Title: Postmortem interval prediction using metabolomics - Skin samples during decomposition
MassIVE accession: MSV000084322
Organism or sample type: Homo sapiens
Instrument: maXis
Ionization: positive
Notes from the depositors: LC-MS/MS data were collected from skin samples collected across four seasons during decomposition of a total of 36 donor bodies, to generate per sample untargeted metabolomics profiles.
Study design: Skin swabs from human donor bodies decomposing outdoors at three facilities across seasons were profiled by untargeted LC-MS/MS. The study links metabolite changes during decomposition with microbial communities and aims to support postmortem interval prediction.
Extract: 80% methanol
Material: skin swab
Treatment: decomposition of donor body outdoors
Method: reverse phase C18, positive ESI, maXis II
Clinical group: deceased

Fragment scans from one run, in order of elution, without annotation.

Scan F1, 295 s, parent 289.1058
Mass;I [%]
149.0973;8
157.0487;9
179.0033;7
203.1524;7
215.0234;7
245.0910;8
249.0579;4
253.1666;8
254.1560;12
269.1935;9
272.1190;6
281.1966;10
287.1307;3
287.1565;9
289.1017;100

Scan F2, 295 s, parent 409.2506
Mass;I [%]
147.0775;6
149.0450;5
149.0633;12
159.0983;5
177.0949;5
179.1433;7
197.0755;8
218.0501;6
241.1503;6
249.1233;6
261.1159;10
269.1579;5
271.1097;5
307.1974;5
313.1139;7
321.2034;8
321.2574;6
339.2170;11
357.1579;6
373.2201;5
407.2001;8
409.2560;100

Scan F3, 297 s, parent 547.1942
Mass;I [%]
233.0783;16
234.0906;3
261.1053;3
312.1743;2
335.0495;3
335.0821;5
336.0870;2
337.0013;2
337.1039;100
338.1077;22
339.1032;5
339.1585;3
515.2480;2
545.2087;3
545.3000;2

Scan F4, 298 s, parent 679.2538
Mass;I [%]
241.1592;2
337.1023;42
338.1041;10
339.1144;2
365.1367;100
366.1329;15

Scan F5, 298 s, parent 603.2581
Mass;I [%]
115.0711;5
176.1303;4
180.1161;4
233.0786;4
243.1122;3
247.9343;3
250.9248;3
261.1027;22
262.1108;7
291.2178;3
331.2030;3
337.1011;8
365.1364;100
366.0573;4
366.1377;20
367.1376;6
391.2494;4
397.1989;3
549.3444;3
567.3165;4
567.3439;3
601.3537;8

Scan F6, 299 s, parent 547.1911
Mass;I [%]
133.0741;3
149.0611;3
228.1514;3
233.0739;18
247.9292;3
261.1152;4
265.1194;3
305.1441;3
307.0349;3
307.0908;32
308.0974;7
312.1369;3
331.1277;3
335.2219;4
337.1042;100
338.0665;3
338.1047;14
339.1857;3
397.1366;3
418.2820;3
545.3334;3
545.3601;4

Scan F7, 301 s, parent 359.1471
Mass;I [%]
105.0387;6
109.0943;6
139.0418;6
147.0434;31
149.0500;5
163.0732;28
169.1250;10
177.0537;7
187.1033;6
187.1367;9
191.0620;6
199.1361;5
211.1044;8
211.1347;6
212.0888;7
267.1018;5
267.1210;5
283.1306;6
298.1750;5
323.2247;6
343.1534;11
359.1441;100

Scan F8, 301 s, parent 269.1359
Mass;I [%]
97.1004;10
126.0672;15
163.0992;8
181.1167;12
197.0574;13
205.1269;13
205.1867;9
209.0502;5
210.1514;11
223.2072;8
229.0728;10
231.0901;8
233.1407;14
245.0442;6
251.2196;3
253.1921;10
267.1315;17
267.1712;22
269.1392;100

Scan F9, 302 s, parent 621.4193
Mass;I [%]
167.1098;5
177.0578;5
183.0691;4
191.1342;4
199.0601;5
269.0953;6
279.1857;6
300.1180;4
307.0902;31
308.0988;4
334.8283;4
337.0999;30
337.1608;5
338.1048;9
365.0915;4
365.1442;6
379.1047;5
392.1766;5
529.0504;5
619.3478;8
619.3815;10
621.4155;100

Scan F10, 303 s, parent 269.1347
Mass;I [%]
123.0804;51
141.1127;52
199.0680;79
205.2022;74
211.2071;49
223.1832;81
233.0834;58
233.1552;44
235.1622;53
251.1353;44
251.1948;100
263.1183;62
267.1341;51
267.1999;18

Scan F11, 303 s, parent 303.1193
Mass;I [%]
91.9878;8
125.0654;9
137.0640;8
147.0887;11
155.1130;13
167.1071;14
173.1136;11
213.1402;13
261.0226;6
263.1193;10
281.0088;9
303.1185;100

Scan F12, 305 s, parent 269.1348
Mass;I [%]
166.0785;10
167.1069;9
177.1307;12
208.1103;2
224.0872;11
245.0648;8
251.1597;2
251.1987;14
252.2097;5
253.2088;7
258.1003;15
263.0691;7
269.1375;100

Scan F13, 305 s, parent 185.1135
Mass;I [%]
166.0139;12
167.1024;11
185.1127;100

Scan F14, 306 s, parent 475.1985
Mass;I [%]
105.0284;40
117.0945;42
149.0257;28
149.0553;79
150.0721;13
163.0724;100
164.0820;44
165.0853;12
193.0266;15
193.0838;77
233.0751;20
261.1054;32
262.1028;18
334.1701;17
337.0948;12
341.0952;23
355.1483;32
356.1503;15
374.1809;13
415.1747;17
455.2383;16
475.2027;89

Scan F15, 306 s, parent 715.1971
Mass;I [%]
121.0997;14
123.0857;20
145.0290;14
177.0446;14
182.1084;15
200.0756;14
217.0110;17
217.0505;55
218.0479;19
227.1354;14
233.0857;18
365.1421;38
366.1481;25
367.2174;20
368.2245;15
369.0998;100
397.1284;14
399.0751;14
403.7149;17
475.1863;21
655.4409;17
712.2700;28

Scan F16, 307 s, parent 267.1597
Mass;I [%]
98.1003;35
105.0365;37
111.0950;27
123.0776;31
141.0847;46
165.1286;9
222.9633;29
247.2500;26
249.1183;15
249.1899;100
251.2072;25
252.0489;29
258.0242;23
265.0956;21

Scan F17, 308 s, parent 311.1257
Mass;I [%]
95.0808;36
111.0793;33
114.0974;28
147.1222;32
148.9612;28
149.0536;72
153.0964;32
173.1363;31
175.0877;51
187.1084;30
193.1247;35
194.1140;28
209.1690;36
239.1217;29
240.1752;33
277.1906;43
291.1927;42
292.1963;62
293.2019;34
294.2455;33
295.2247;50
309.2080;100

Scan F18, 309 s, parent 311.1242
Mass;I [%]
95.0492;9
99.0493;11
105.0712;9
106.0326;9
107.0256;9
119.0853;8
127.1008;8
141.1301;8
173.0708;10
175.0842;10
197.0906;8
245.2057;9
275.1927;16
277.1848;11
277.2213;10
291.1566;8
291.2003;16
292.1753;15
293.2155;22
295.2238;13
309.1739;14
311.1234;100

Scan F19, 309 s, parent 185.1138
Mass;I [%]
107.0865;10
127.1547;12
139.1057;10
149.1367;7
181.1277;17
185.1167;100

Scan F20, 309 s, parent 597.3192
Mass;I [%]
189.1132;9
197.1167;8
203.1193;11
219.0926;15
223.1321;8
261.1083;7
276.1964;11
311.1315;40
337.1055;10
349.1875;8
351.2527;7
381.2211;7
389.1710;29
409.1977;9
437.1877;8
451.2210;12
521.3539;12
567.1440;7
594.3618;11
595.2852;13
595.3446;29
597.3169;100

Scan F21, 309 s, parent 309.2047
Mass;I [%]
91.0551;75
120.0927;45
121.0649;42
125.0870;45
127.1031;60
160.9362;46
165.0846;73
170.0459;45
193.0801;51
211.1501;42
221.0900;100
225.1203;45
226.1516;41
245.1807;45
249.1800;42
263.0770;53
267.1502;44
289.2141;75
291.2064;93
292.1550;47
292.2056;67
293.2160;60

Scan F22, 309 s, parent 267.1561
Mass;I [%]
107.0851;12
122.1119;11
124.0824;9
125.0997;6
128.9100;5
163.0687;13
196.1911;10
209.1922;13
220.1477;13
225.1923;12
249.1466;14
249.1930;15
265.1766;8
267.1526;100

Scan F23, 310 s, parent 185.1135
Mass;I [%]
127.1398;16
167.0806;13
167.1062;17
185.1133;100

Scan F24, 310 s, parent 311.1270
Mass;I [%]
97.0273;33
99.0305;25
99.0452;41
121.1056;34
149.0638;88
152.1162;28
163.1149;27
173.8641;21
179.1000;23
183.9740;25
184.1495;25
197.0780;22
257.0845;24
277.2209;25
291.1926;26
293.1774;28
293.2098;30
294.2147;39
294.2411;24
295.2253;100
309.2036;46
309.2349;22

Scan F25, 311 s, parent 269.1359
Mass;I [%]
83.0890;19
98.9914;20
109.0951;15
113.0627;12
117.0707;17
123.0854;18
123.1099;27
125.0948;15
141.0838;15
149.1324;19
177.0856;21
209.1815;18
214.0584;12
225.9472;16
233.1836;14
235.2045;15
251.1478;21
251.2065;16
253.1448;14
267.1226;16
267.1634;28
269.1349;100

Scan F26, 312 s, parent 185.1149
Mass;I [%]
82.9262;19
95.0526;3
139.0663;8
149.1349;12
163.1066;12
176.0249;8
179.9430;12
181.1264;14
185.1126;100

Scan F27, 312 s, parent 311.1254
Mass;I [%]
91.0555;13
93.0688;12
97.0671;18
113.0806;18
123.0992;16
137.1317;17
139.0408;13
153.0404;14
161.1384;17
165.1201;14
215.0225;13
227.1788;13
229.2118;13
235.1390;16
238.0794;14
269.1883;16
291.1693;23
292.2089;15
293.2088;15
295.2242;100
309.1789;22
311.1275;86

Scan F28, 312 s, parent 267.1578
Mass;I [%]
119.0912;53
127.1115;66
153.0549;15
156.0500;61
183.1355;34
191.1821;56
198.8851;16
209.0905;55
209.1201;100
211.0550;70
233.1766;39
250.2179;29
251.2001;41
265.1324;50
265.1816;50
265.2535;26

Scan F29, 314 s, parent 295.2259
Mass;I [%]
95.0875;27
97.1038;14
107.0872;12
123.1138;13
135.1135;11
139.0820;9
159.1137;12
161.1334;10
165.1255;16
179.1371;16
181.1251;9
189.1092;16
199.1558;14
201.1613;9
215.0212;14
249.2100;10
259.1951;15
277.2117;100
278.1837;10
278.2184;13
279.1826;10
279.2314;37

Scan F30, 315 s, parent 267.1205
Mass;I [%]
83.0876;12
121.1024;6
195.1428;6
204.1654;14
209.1145;8
223.2000;8
227.0791;7
249.1242;6
250.1567;11
265.1822;6
267.1214;100

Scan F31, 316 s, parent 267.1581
Mass;I [%]
87.0373;5
111.1155;5
155.1378;10
161.1064;7
178.9771;7
180.0442;5
191.1020;5
193.0723;10
205.1973;9
231.1365;9
231.2081;10
249.1505;8
249.2300;11
263.0748;5
265.2049;9
265.2525;6
267.1559;100

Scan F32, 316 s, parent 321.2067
Mass;I [%]
107.0863;11
123.1216;9
169.0638;6
172.9415;9
175.1120;8
177.0796;6
185.1629;7
205.1571;8
221.1201;7
259.1744;6
261.1114;7
261.2250;6
263.1884;10
266.2403;10
303.1433;6
303.2257;11
305.0579;8
305.1480;7
315.1051;6
319.1801;8
319.2159;15
321.2064;100

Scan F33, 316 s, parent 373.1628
Mass;I [%]
99.0680;52
147.0435;36
149.0307;40
149.0575;90
163.0655;36
179.0655;58
192.0744;50
195.1320;45
213.1213;36
259.2068;53
266.0340;64
269.2652;54
281.1028;38
295.2291;100
297.1205;45
297.2644;69
313.1515;48
315.1143;37
317.1341;64
358.1927;71
371.2348;37
371.2818;95

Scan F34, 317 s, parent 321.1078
Mass;I [%]
91.0391;2
165.1204;3
167.1446;4
239.9530;3
247.2474;1
247.3101;2
257.1617;2
259.1662;3
259.2011;3
260.1672;3
265.2449;3
275.2071;5
301.2903;2
302.1550;4
303.2144;2
313.0981;3
317.1450;4
319.1550;3
319.1905;5
319.3091;4
321.1089;100

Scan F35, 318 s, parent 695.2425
Mass;I [%]
83.0522;3
179.0653;3
185.1319;2
259.0966;3
335.2068;4
336.2180;4
337.1066;30
338.0854;6
338.1070;7
339.1133;3
341.2084;3
365.1467;7
379.1892;3
381.0358;3
381.1282;100
382.1293;18
383.1395;3
383.2140;3
395.1773;3
396.0865;3
693.3687;3
693.4431;5

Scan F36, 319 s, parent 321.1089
Mass;I [%]
95.0805;8
147.1201;11
189.1222;7
197.0468;8
224.1645;6
229.1602;11
237.1333;15
249.0211;8
267.2135;9
283.2812;8
299.0078;8
299.1466;11
303.1997;13
318.1486;5
319.1567;8
319.2212;13
319.2980;26
321.1078;100

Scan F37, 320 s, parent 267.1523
Mass;I [%]
127.1056;12
141.0757;9
159.0798;12
188.1710;18
191.0966;13
192.0768;11
214.9747;14
215.1554;9
245.0452;14
249.2144;6
251.1219;12
251.1899;13
265.1649;15
267.1549;100

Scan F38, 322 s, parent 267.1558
Mass;I [%]
153.0473;46
161.1270;33
168.0726;32
175.1547;34
198.1219;25
203.1386;39
216.0177;29
223.2023;30
243.0560;33
249.1284;43
249.1763;100
250.1761;38
251.1992;42
265.1380;51
265.1659;36
265.2388;31

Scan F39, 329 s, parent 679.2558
Mass;I [%]
337.1039;52
338.1057;11
363.1185;5
365.1331;100
366.1394;25
367.1450;2
367.2088;3
677.4533;3

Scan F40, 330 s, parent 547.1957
Mass;I [%]
233.0765;15
234.0810;3
337.1023;100
338.1104;22
545.2910;6

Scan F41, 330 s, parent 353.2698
Mass;I [%]
105.0337;16
109.1039;14
124.1101;16
133.0993;15
135.1089;13
159.1117;20
164.1584;13
165.1317;15
173.1354;12
176.1470;19
177.1061;15
177.1640;19
191.1166;13
191.1339;14
230.1468;12
233.2275;20
243.2122;38
261.2191;100
262.2170;21
281.0772;15
351.0957;26
351.1988;13

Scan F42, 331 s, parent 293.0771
Mass;I [%]
99.0035;4
99.0768;5
105.0351;4
149.0579;3
155.1062;3
167.1098;3
177.1220;4
178.1348;4
193.1573;3
225.1485;3
253.1116;2
258.0598;3
267.2240;2
277.1726;2
277.2129;4
284.0256;3
287.1370;4
291.1611;2
291.1931;5
293.0750;100

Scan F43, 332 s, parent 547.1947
Mass;I [%]
233.0749;12
234.0771;3
261.1083;3
337.1042;100
338.1095;23
339.1038;2
545.1785;8
545.3072;3
545.3455;3

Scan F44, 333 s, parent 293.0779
Mass;I [%]
93.0608;5
105.0277;3
125.1043;4
133.1005;4
149.0589;15
153.1273;2
167.0988;4
174.0988;6
177.1248;4
181.1196;5
183.0836;3
183.1728;1
219.1602;5
257.1945;5
274.9525;2
275.1645;3
275.2043;8
277.2154;2
278.0450;2
293.0779;100

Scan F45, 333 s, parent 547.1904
Mass;I [%]
233.0787;16
234.0802;3
337.1032;100
337.2336;3
338.1047;18
339.1099;5
545.1698;3
545.3087;4

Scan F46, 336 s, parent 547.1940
Mass;I [%]
149.0596;2
233.0770;10
234.0769;3
337.0145;3
337.1043;100
337.2300;2
338.0267;2
338.1063;17
545.1684;3

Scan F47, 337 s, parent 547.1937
Mass;I [%]
233.0772;19
234.0816;3
335.2086;2
337.1036;100
338.1077;20
339.1162;4
403.2375;2
545.1837;3
545.3541;6

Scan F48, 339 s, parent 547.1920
Mass;I [%]
143.1052;3
227.1075;2
233.0361;2
233.0741;12
238.1400;2
264.2151;2
273.2524;2
292.8868;2
319.1773;3
335.1250;5
337.1056;100
337.2341;3
338.1085;22
339.1094;6
355.1691;2
363.1717;2
423.1413;2
503.3009;2
544.3672;3
545.1706;11
545.2795;5
545.3392;9

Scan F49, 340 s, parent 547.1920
Mass;I [%]
133.0908;2
175.0667;2
233.0775;17
261.0916;2
317.2096;2
319.2049;4
333.1459;2
335.1263;3
337.1056;100
338.0413;3
338.1085;21
339.1075;3
545.1927;2
545.3715;21

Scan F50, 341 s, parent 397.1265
Mass;I [%]
101.0220;7
145.0160;6
150.0651;6
151.1154;8
163.0786;15
181.0572;8
197.0110;5
207.1484;8
223.1020;7
229.0086;6
231.0624;22
241.0591;5
245.0788;100
246.0769;8
264.1350;5
265.1732;5
285.0464;7
365.0924;5
379.3307;5
389.0620;7
395.2057;8
397.1273;29

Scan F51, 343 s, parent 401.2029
Mass;I [%]
149.0631;2
181.0861;3
198.1089;3
215.0059;4
223.1431;2
233.0175;3
271.0446;2
285.0783;3
290.0628;2
315.0966;4
345.1489;12
346.1315;3
346.1524;4
347.1419;3
366.2037;2
382.2074;2
385.2541;2
385.2771;2
399.0732;4
399.2611;3
399.3146;7
401.2058;100

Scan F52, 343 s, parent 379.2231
Mass;I [%]
127.0765;6
151.0696;7
175.0151;100
187.0199;8
193.0195;9
228.1429;7
237.0773;7
244.0497;8
249.0868;32
250.0697;9
305.1431;27
306.1269;6
323.1298;7
323.1629;10
325.1860;7
337.1012;6
343.2647;6
344.1912;6
363.1989;10
374.3493;6
377.2088;11
377.2380;21

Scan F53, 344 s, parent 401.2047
Mass;I [%]
95.0630;9
105.0406;7
109.1021;9
163.0774;7
181.1137;8
205.0772;9
237.1703;9
241.0586;7
259.1023;7
285.0322;7
299.0896;8
305.2568;7
317.0829;7
345.1177;14
345.1508;15
383.2815;12
384.3177;7
399.0764;15
399.1949;15
399.2274;7
399.2956;14
401.2010;100

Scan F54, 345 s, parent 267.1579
Mass;I [%]
98.9821;15
105.0340;10
126.0981;16
137.1077;10
149.0677;9
151.1538;11
167.0013;11
167.1503;9
178.9972;12
215.1333;7
215.1762;10
223.2053;7
224.0583;9
239.9433;8
249.1746;8
251.1664;12
251.1977;30
265.1925;6
267.1549;100

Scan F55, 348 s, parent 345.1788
Mass;I [%]
86.8762;1
105.0193;3
105.0307;2
106.0394;1
110.0681;1
163.0729;12
164.0805;3
165.0772;1
192.9541;1
203.1181;1
205.1226;1
213.0352;1
215.0442;2
233.0490;1
267.0718;1
289.0666;1
289.1150;8
290.1185;1
327.1534;1
343.1969;1
345.1762;100

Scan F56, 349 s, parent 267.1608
Mass;I [%]
80.9726;17
97.0992;13
98.9840;100
155.0211;26
155.0470;26
165.1323;18
168.1381;17
184.1716;11
195.0802;11
207.1755;17
211.1112;48
212.1029;14
214.8782;6
225.1016;17
233.1888;13
247.2299;8
248.1936;10
249.1519;9
249.2305;11
251.1968;14
252.1606;16
265.0648;12

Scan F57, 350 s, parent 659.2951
Mass;I [%]
133.0768;2
235.0433;2
317.2127;3
333.1966;2
337.0409;2
337.1033;40
337.2390;2
338.0657;4
338.1093;8
345.1776;100
346.1799;11
347.1587;25
348.1633;4
365.1388;2
371.1767;2
373.1907;2
377.2026;3

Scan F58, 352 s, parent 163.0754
Mass;I [%]
105.0320;18
163.0756;100

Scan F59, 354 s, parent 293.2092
Mass;I [%]
111.0832;57
138.0557;28
182.0409;23
186.9945;45
189.0919;43
196.1367;44
199.1543;20
222.1829;24
235.0005;30
238.1168;46
246.0685;32
247.1977;40
251.2036;25
258.1413;26
259.2068;55
271.2259;35
275.1873;100
276.2091;22
277.1838;39
277.2244;13
291.1774;21

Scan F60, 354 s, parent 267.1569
Mass;I [%]
105.0390;9
141.0938;18
153.0814;11
155.0207;14
155.0505;10
155.1023;7
161.1313;6
165.0571;16
181.1143;12
199.0453;9
231.2194;8
249.1813;12
249.2012;9
267.1586;100

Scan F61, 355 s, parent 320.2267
Mass;I [%]
134.0838;21
153.1354;28
161.0580;19
197.1274;28
215.0100;20
285.2777;27
301.2135;47
302.2046;15
320.2267;100

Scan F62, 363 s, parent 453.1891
Mass;I [%]
133.1033;3
145.0390;3
145.1217;2
155.0708;2
181.0965;4
203.0471;3
216.0253;3
222.1208;3
265.0522;2
269.1461;4
283.1947;4
295.2246;3
307.1544;2
321.2333;2
331.1479;3
332.1525;4
350.2507;2
351.2966;2
378.1834;2
433.3311;3
437.3450;5
453.1887;100

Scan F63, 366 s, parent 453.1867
Mass;I [%]
93.0693;10
160.9987;7
168.1055;6
174.1056;7
177.0823;7
233.2320;6
235.1445;6
247.1932;9
249.1560;7
270.0303;10
285.0719;11
289.2461;6
317.2516;6
331.1452;25
345.2215;8
349.0661;7
355.3141;8
371.6902;6
382.1685;8
412.3407;7
451.2598;6
453.1863;100
